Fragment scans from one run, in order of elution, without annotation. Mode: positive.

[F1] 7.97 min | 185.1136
strong (>30%): 116.9720 117.9782 185.1098
medium (5-30%): 119.9765 126.9670 127.9764 143.9572

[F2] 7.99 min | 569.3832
strong (>30%): 277.1777 327.1602 567.3696 569.3843
medium (5-30%): 278.1809 279.1933 280.1959 313.1834 328.1628 329.1767
weak (<5%): 212.0703 326.1511 437.3175 567.4901

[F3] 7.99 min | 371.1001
strong (>30%): 267.0044 285.0093 355.0706 356.0708
medium (5-30%): 198.0535 202.0856 227.1309 250.9668 265.0179 267.9929 268.9835 299.0591 369.4346 371.0949

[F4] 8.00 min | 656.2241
strong (>30%): 355.0588 358.0650 371.1156 656.2325
medium (5-30%): 149.0558 151.1507 298.0794 301.0627 357.0784 361.0266 445.1290 447.3810 533.3877 654.5671

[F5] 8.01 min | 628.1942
strong (>30%): 223.0632 355.0690 371.1017
medium (5-30%): 207.0303 224.0654 267.0018 281.0532 285.0132 297.0820 299.0607 356.0704 372.1014 373.1005 445.1190

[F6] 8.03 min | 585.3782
strong (>30%): 583.3636 585.3821
medium (5-30%): 97.1021 207.2109 215.0141 225.0398 283.1553 403.2050 405.2316 459.2717 461.7701 515.3275 515.3723
weak (<5%): 199.0400

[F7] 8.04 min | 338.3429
strong (>30%): 170.1558 338.3443
medium (5-30%): 97.1047 111.1161 114.0883 125.1309 133.0862 162.1413 184.1607 219.2084 220.2128 239.1454 277.2497 321.3098

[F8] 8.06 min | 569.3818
strong (>30%): 277.1788 279.1925 327.1582 567.3710 569.3779
medium (5-30%): 278.1819 280.1951 313.1776 328.1578 329.1782 385.1988 418.3176 498.4306 566.3156

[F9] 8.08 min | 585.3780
strong (>30%): 583.3655 585.3799
weak (<5%): 145.1281 165.0543 215.0401 296.2021 313.1819 314.1872 345.1664 455.2376 455.2748 456.2551 499.3809 583.4521

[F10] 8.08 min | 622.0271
strong (>30%): 622.0273
medium (5-30%): 248.9140 540.0071 619.3815
weak (<5%): 135.0715 186.9661 227.9313 249.9298 271.9310 289.9322 311.9461 415.9710 475.9905 477.9919

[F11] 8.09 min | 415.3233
strong (>30%): 120.9944 415.3295
medium (5-30%): 122.9969 145.0320 157.1056 169.1973 229.1267 241.2150 253.2839 289.1851 291.1996 397.3108 413.1759 413.2587

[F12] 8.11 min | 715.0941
strong (>30%): 715.0964
medium (5-30%): 211.0250 221.0628 225.0452 271.0000 328.9765 384.0895 539.0273 540.0129 595.3085 617.0712 712.6115 713.4084 713.4907

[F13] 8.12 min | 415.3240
strong (>30%): 415.3248
medium (5-30%): 99.1168 105.0003 123.0091 125.1338 165.1433 183.0105 184.0751 185.1821 211.1200 289.1978 291.1959 361.2785 413.3380

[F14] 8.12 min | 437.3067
strong (>30%): 437.3043
medium (5-30%): 125.0768 149.1321 170.9966 184.0768 195.1576 198.0045 312.1674 326.9751 381.2575 381.2838 384.2626 386.0244 400.2324

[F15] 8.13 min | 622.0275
strong (>30%): 622.0309
medium (5-30%): 254.9938 289.9483 291.9419 309.9490 311.9518 332.9419 349.1498 393.9656 455.9968 477.9952 492.8824 540.0039 590.3538

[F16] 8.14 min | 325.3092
strong (>30%): 267.2661 285.2776 325.3064
medium (5-30%): 85.0634 109.0972 111.1134 113.0610 115.0669 123.1186 125.1367 127.1182 169.0738 207.1059 257.2619

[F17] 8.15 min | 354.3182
strong (>30%): 331.3026 332.3049 354.3162
medium (5-30%): 77.0049 115.0529 141.1490 173.0207 183.1316 233.0714 249.1785 267.1852 313.2932 335.3279 352.1398

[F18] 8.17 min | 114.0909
strong (>30%): 113.0698 114.0919

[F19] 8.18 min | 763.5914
strong (>30%): 179.0006 184.0739 433.2982 601.4854 602.4862
medium (5-30%): 164.9853 180.9777 194.9958 210.9864 224.9897 239.0053 434.2984 603.4957 745.5746

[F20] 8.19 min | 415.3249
strong (>30%): 413.2645 415.3245
medium (5-30%): 99.0255 113.0435 145.0295 183.1251 211.1133 227.1833 229.1290 301.1367 313.2200 314.2228 397.3110 398.3192

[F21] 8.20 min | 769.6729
strong (>30%): 179.0016 769.6722
medium (5-30%): 194.9951 197.0089 213.0086 214.9876 229.0030 603.4860 604.4944
weak (<5%): 196.9846 378.2664 418.2650 435.2805 496.3102

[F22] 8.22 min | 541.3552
strong (>30%): 361.1907 362.1968 473.3185 541.3518
medium (5-30%): 150.1049 177.0849 249.0688 284.2864 305.1322 306.1295 417.2530 474.3265 497.3092 498.3002

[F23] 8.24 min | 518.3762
strong (>30%): 305.1290 361.1937 417.2520 473.3170 474.3195 518.3756
medium (5-30%): 249.0653 306.1304 362.1931 418.2534 515.3329 516.3436
weak (<5%): 139.1114 250.0752

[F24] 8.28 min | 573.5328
strong (>30%): 573.5330
medium (5-30%): 123.1170 434.3933 500.4425 571.4051 571.5243
weak (<5%): 134.0912 175.1367 192.1347 253.1301 301.1049 373.0908 444.2589 488.4367

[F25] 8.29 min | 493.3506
strong (>30%): 85.0632 101.0709 121.0032 132.0797 189.1708 195.1362 249.1234 271.1612 283.0405 289.1592 309.1497 372.3716 384.1854 475.3416

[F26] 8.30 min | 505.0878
strong (>30%): 384.9600 400.9911 418.9962 420.9904 489.0566 491.0552
medium (5-30%): 147.0676 149.0441 321.1220 401.9471 401.9799 402.9886 489.3118 490.0505

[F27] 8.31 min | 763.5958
strong (>30%): 433.2939 601.4824 602.4883 603.4893
medium (5-30%): 179.0019 184.0731 194.9996 239.0032 267.0894 434.3021 435.2952 745.5858 746.5839 747.5867

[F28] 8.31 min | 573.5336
strong (>30%): 573.5372
medium (5-30%): 89.0625 111.1212 123.1146 224.9953 256.9306 482.4328 498.4257 499.4358 500.4442 501.4389 502.4612 571.4006 571.4695

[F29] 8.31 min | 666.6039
strong (>30%): 643.5849 644.5880
medium (5-30%): 121.0134 137.0077 153.0023 171.0165 373.2921 391.3043 392.3083 645.5881
weak (<5%): 122.0137 155.0175 393.3060 625.5851

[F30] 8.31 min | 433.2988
strong (>30%): 179.0010 297.0979 433.2969
medium (5-30%): 139.1268 141.1668 194.9919 214.9847 222.0135 297.2793 299.0789 349.2002 389.3770 412.3731 431.3039

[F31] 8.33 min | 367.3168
strong (>30%): 367.3195
medium (5-30%): 109.0985 113.0588 147.1222 167.0287 197.1567 207.2137 365.1923
weak (<5%): 160.9748 164.1463 207.1363 265.2862 323.1668 347.2945

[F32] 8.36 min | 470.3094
strong (>30%): 164.0774 468.4134 470.3092
medium (5-30%): 136.0752 152.0267 158.1681 168.0435 186.0596 191.1080 207.1031 249.0656 282.1325 377.3285 451.3630

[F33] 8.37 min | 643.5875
strong (>30%): 643.5872
medium (5-30%): 121.0130 137.0086 171.0152 391.3079 392.3087 601.4858
weak (<5%): 138.0059 153.0003 155.0172 374.2977 389.2878 602.4755 625.5703

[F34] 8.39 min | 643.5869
strong (>30%): 643.5856
medium (5-30%): 121.0140 137.0114 391.3061 392.3109 601.4862 625.5790
weak (<5%): 153.0041 171.0106 373.2946 374.3037 414.3191 602.4878 603.4850

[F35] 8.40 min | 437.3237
strong (>30%): 437.3208
medium (5-30%): 111.0811 149.1299 200.9933 225.1478 282.2825 320.2021 325.2361 327.3114 365.2672 383.0627 434.3109 435.3080 435.3581

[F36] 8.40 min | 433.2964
strong (>30%): 178.9940 433.2949
medium (5-30%): 109.1041 164.9842 197.0089 206.0070 214.9800 229.0033 230.0048 249.0739 252.9816 267.1103 281.1006 390.2660

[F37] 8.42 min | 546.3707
strong (>30%): 263.0839 375.2057 376.2082 431.2679 487.3330 488.3364
medium (5-30%): 172.9527 174.9578 264.0909 319.1151 319.1461 320.1505 432.2719 489.3428

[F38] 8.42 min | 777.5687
strong (>30%): 777.5709
medium (5-30%): 184.0728 693.9942
weak (<5%): 219.1776 239.0076 254.9643 256.0006 324.1018 509.2980 601.4901 602.5032 736.0582 759.5253 775.5585

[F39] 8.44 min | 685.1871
strong (>30%): 223.0643 266.9989 341.0191 355.0717 356.0707 359.0294 371.1004 372.1043 429.0863 430.0896 445.1214 446.1197
medium (5-30%): 281.0515 357.0654

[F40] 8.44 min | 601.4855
strong (>30%): 179.0016 601.4865
medium (5-30%): 164.9863 180.0006 180.9756 194.9949 197.0108 210.9920 213.0071 214.9855 229.0023 263.0905 267.0912
weak (<5%): 249.0810

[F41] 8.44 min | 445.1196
strong (>30%): 341.0272 359.0304 360.0281 429.0884 430.0839
medium (5-30%): 149.0440 154.1696 190.9998 207.0350 208.0341 324.9950 431.0936 443.3408 445.1181

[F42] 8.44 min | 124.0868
strong (>30%): 124.0872
medium (5-30%): 123.0921 123.9643
weak (<5%): 123.1191 124.1222

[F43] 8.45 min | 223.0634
strong (>30%): 207.0325 223.0662
medium (5-30%): 156.9797 192.9977 208.0354 210.9926

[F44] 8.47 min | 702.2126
strong (>30%): 223.0636 254.9975 281.0478 285.0110 297.0808 299.0613 355.0700 356.0730 359.0291 371.1038 372.1022 373.1003 445.1208 677.4900

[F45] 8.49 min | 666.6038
strong (>30%): 643.5873 644.5880
medium (5-30%): 121.0135 122.0122 137.0073 153.0037 171.0145 373.3107 391.3037 392.3102 645.5864
weak (<5%): 355.0729 570.9923 646.5787

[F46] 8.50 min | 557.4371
strong (>30%): 163.0733 557.4391
medium (5-30%): 229.0020 239.1236 249.1891 283.1552 292.2011 400.3503 419.3481 449.3585 450.3634 525.4128 526.4152 555.4194

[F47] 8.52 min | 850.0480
strong (>30%): 808.0039 850.0442
medium (5-30%): 83.0549 112.0913 238.9632 267.9415 284.9506 388.9780 486.1607 563.9711 675.9794 809.0057 810.0104 847.6809

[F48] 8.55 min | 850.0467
strong (>30%): 807.9983 850.0477
medium (5-30%): 175.1408 223.0655 371.1101 523.9510 783.6548 808.5330 808.9988 809.0510 829.6401 833.6097
weak (<5%): 319.9301 543.9673

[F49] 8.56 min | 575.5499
strong (>30%): 573.5357 575.5496
medium (5-30%): 123.1180 238.9944 252.9871 305.2884 436.4158 493.2686 501.4577 502.4727 503.4728 572.4713 573.4521 573.5861

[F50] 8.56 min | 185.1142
strong (>30%): 185.1118
medium (5-30%): 127.9741 143.9578
weak (<5%): 124.1877 124.3259 124.4777

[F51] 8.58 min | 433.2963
strong (>30%): 179.0042 433.2967
medium (5-30%): 180.9976 194.9982 196.9712 198.9947 210.9934 212.0015 213.0044 230.0005 245.2230 249.0855 281.1037 417.1834

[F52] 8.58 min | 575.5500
strong (>30%): 575.5497
medium (5-30%): 123.0804 123.1150 155.1804 165.9911 205.2037 224.9867 238.9912 256.9713 500.4477 502.4540 503.4583 573.5325 573.5724

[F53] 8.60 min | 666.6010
strong (>30%): 643.5859 644.5870
medium (5-30%): 121.0145 137.0098 153.0023 171.0163 373.2892 391.3044 392.3062 393.3010 645.5917
weak (<5%): 122.0162 155.0192 646.5756

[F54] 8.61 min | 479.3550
strong (>30%): 477.4030 479.3560
medium (5-30%): 121.0128 135.1142 138.0099 195.0823 221.1344 224.1367 227.0184 275.1643 289.1787 323.2570 459.4139 461.3434

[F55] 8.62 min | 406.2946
strong (>30%): 182.0461 350.2309
medium (5-30%): 351.2369 406.2908
weak (<5%): 149.0254 164.0350 183.0473 183.0877 184.0720 236.1233 287.1879 390.3878 404.1978 404.3214

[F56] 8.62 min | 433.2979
strong (>30%): 179.0013 433.2997
medium (5-30%): 164.9849 179.9993 180.9797 194.9953 196.9794 197.0096 213.0082 214.9876 229.0000 249.0829 267.0895 268.0923

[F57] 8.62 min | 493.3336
strong (>30%): 181.0688 237.1298 307.1395 493.3352
medium (5-30%): 133.0983 182.0725 220.2026 233.0611 238.1339 251.0749 259.1624 263.1483 308.1399 491.3315

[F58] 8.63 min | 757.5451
strong (>30%): 239.0054 254.9980 509.2981 677.4861 757.5482
medium (5-30%): 184.0744 239.9981 241.0042 252.9833 257.0122 270.9926 339.0919 341.1067 425.2012

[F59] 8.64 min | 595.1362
strong (>30%): 223.0635 281.0499 297.0839 299.0624 355.0697 356.0731
medium (5-30%): 207.0298 225.0423 265.0191 266.9979 282.0507 285.0111 298.0801 300.0623

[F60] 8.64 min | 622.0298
strong (>30%): 619.1122 622.0313
medium (5-30%): 269.9376 331.9535 349.9579 399.1323 455.1974 540.0031 558.0073 581.3801 620.1205
weak (<5%): 137.0075 351.9537 619.5976

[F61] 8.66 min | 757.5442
strong (>30%): 239.0039 254.9997 270.9950 323.0987 425.1991 509.2955 677.4813 757.5469
medium (5-30%): 252.9844 339.0945 341.1046 423.1859 510.3041 678.4805

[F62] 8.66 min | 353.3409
strong (>30%): 141.1604 149.1319 167.0730 187.1239 285.2799 335.3173 351.2962
medium (5-30%): 95.0795 159.1033 209.1877 265.2513 285.2445 287.2343 331.2990

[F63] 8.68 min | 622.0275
strong (>30%): 622.0285
medium (5-30%): 477.9882 540.0035 619.1080 620.1210
weak (<5%): 111.1146 137.0006 170.9788 194.0887 226.9145 289.9481 394.9745 538.0432 619.5968

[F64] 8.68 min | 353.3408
strong (>30%): 97.1068 149.1286 151.1423 153.1341 153.1599 253.2611 276.2090 285.2746 308.3302 319.3153 335.2762 336.3416 351.3012
medium (5-30%): 195.1734

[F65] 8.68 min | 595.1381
strong (>30%): 267.0005 281.0510 297.0841 299.0599 355.0652 433.2923 551.2280 553.2098 554.2057 593.5981
medium (5-30%): 179.0019 265.0185 356.0675 552.2188

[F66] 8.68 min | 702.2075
strong (>30%): 239.0075 327.9625 418.0887 677.4811 678.4815 699.1815 700.1796 702.2120
medium (5-30%): 255.0011 343.0658 386.9558 400.9931 417.0951 419.0829

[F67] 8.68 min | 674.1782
strong (>30%): 223.0661 225.0408 281.0496 283.0284 297.0817 299.0634 341.0141 357.0472 475.0030 563.0719 564.0716 579.1035 580.1108 581.0990

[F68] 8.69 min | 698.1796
strong (>30%): 400.9838 402.9852 417.0854 698.1749
medium (5-30%): 194.9987 209.0770 223.0659 241.0730 285.0063 371.0963 384.9546 418.0831 418.9975 677.4828

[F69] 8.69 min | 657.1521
strong (>30%): 149.0458 223.0619 225.0409 281.0505 297.0811 301.0506 417.0912 418.9956 475.0033 563.0752 564.0717 565.0670 579.0997 581.1019

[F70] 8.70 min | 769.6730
strong (>30%): 179.0002 769.6712
medium (5-30%): 164.9849 180.0001 180.9813 194.9958 197.0105 213.0067 229.0022
weak (<5%): 210.9904 214.9847 267.0912 281.1079 767.1285

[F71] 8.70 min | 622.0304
strong (>30%): 622.0289
medium (5-30%): 540.0069
weak (<5%): 171.0813 187.9480 227.9527 289.9380 331.9572 391.3195 477.9930 603.4539 618.6112 619.3890 619.4548 619.6093

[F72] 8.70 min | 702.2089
strong (>30%): 171.0140 197.0150 209.0797 223.0811 225.0703 229.9965 239.0050 299.0588 391.3088 417.0934 677.4844 679.4929 699.1906 700.1807

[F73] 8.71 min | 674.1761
strong (>30%): 167.0592 171.0122 223.0703 225.0452 238.9746 281.0476 297.0798 299.0616 475.0031 563.0662 579.1013 670.9579 671.6077 671.6450

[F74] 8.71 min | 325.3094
strong (>30%): 98.9823 133.9534 231.2116 241.1099 244.8889 248.1599 255.2387 282.3240 285.2905 285.3256 285.9124 290.1805 298.2668 309.2001

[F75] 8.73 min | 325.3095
strong (>30%): 183.1598 193.1629 284.3286 307.1831

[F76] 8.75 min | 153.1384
strong (>30%): 153.1380
medium (5-30%): 107.0625
weak (<5%): 112.0902

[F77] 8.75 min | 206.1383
strong (>30%): 206.1363
medium (5-30%): 76.0789 95.0497 148.0847 165.1133 188.1278

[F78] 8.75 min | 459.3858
strong (>30%): 457.3771 459.3799
medium (5-30%): 99.0792 113.1364 123.0073 123.0981 219.1755 242.2153 246.1480 273.1914 291.1999 421.4358 457.1876 457.3232

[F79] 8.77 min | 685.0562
strong (>30%): 135.0648 209.0815 341.0170 355.0714 429.0836 430.0882 518.9393 534.9676 535.9707 536.9740 596.9876 597.9918 685.0567
medium (5-30%): 520.9377

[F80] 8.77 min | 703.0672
strong (>30%): 135.0614 518.9325 534.9639 535.9755 596.9871 625.0207 685.0591 686.0557 687.0553
medium (5-30%): 209.0789 519.9432 597.9876 609.9940 626.0128

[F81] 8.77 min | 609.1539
strong (>30%): 281.0464 295.0666 299.0613 345.2450 355.0688 369.0858 371.0928 443.1014 607.3804 607.5684
medium (5-30%): 300.0678 387.0883 451.2412 606.4909

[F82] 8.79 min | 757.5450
strong (>30%): 239.0045 252.9812 254.9988 341.1067 509.2945 757.5466
medium (5-30%): 270.9931 323.1011 339.0894 407.1925 425.1988 511.2947 677.4805 678.5048

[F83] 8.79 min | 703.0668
strong (>30%): 239.0020 518.9511 519.9429 534.9621 535.9758 596.9848 685.0627 686.0560 687.0535
medium (5-30%): 149.0453 609.0059 627.0047 677.4886 688.0535

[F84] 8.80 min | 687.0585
strong (>30%): 225.0414 534.9652 535.9710 685.0593
medium (5-30%): 239.0918 341.0074 518.9329 519.9510 520.9325 536.9578 596.9864 644.5924 684.2113 685.2141

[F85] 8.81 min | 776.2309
strong (>30%): 266.9997 281.0502 299.0597 355.0705 371.1019 445.1208
medium (5-30%): 223.0616 285.0119 341.0182 356.0707 357.0706 359.0282 372.1031 429.0890

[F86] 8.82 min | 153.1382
strong (>30%): 153.1379
weak (<5%): 126.0717

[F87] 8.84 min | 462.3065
strong (>30%): 156.1386 209.0380 462.3104
medium (5-30%): 123.0128 149.1309 163.1473 166.9508 192.9803 250.9709 294.2434 302.2065 316.9462 379.3951 459.3958

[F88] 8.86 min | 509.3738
strong (>30%): 323.1774 341.1872 509.3766
medium (5-30%): 135.0210 211.0475 239.0043 257.0155 285.1166 285.1454 324.1560 324.1776 342.1855 506.3941 507.3999

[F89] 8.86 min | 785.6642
strong (>30%): 179.0002 180.9809 194.9964 197.0117 210.9894 213.0039 281.1040 533.3848 534.3835 535.3873 767.6200 783.6535 785.6555
medium (5-30%): 449.2926

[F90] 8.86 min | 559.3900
strong (>30%): 391.2066 503.3309
medium (5-30%): 205.1276 247.0246 259.1881 261.0726 279.0862 329.2895 336.1599 447.2626 448.2643 487.4421 504.3257 557.4599

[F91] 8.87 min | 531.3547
strong (>30%): 531.3572
medium (5-30%): 87.0073 163.9671 180.0009 189.0694 197.0096 197.1994 198.9899 217.1467 227.0208 241.2193 281.1034 352.2934 529.3893

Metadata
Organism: Homo sapiens
Mass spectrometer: maXis
Study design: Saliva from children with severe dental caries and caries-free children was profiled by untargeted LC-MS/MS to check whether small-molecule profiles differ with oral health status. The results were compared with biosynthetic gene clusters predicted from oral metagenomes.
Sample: method: C18 reverse phase, ESI positive, maXis; dentition stage: Mixed; clinical group: severe dental caries; material: saliva; extract: methanol-water (4:1)
Dataset: Children Saliva
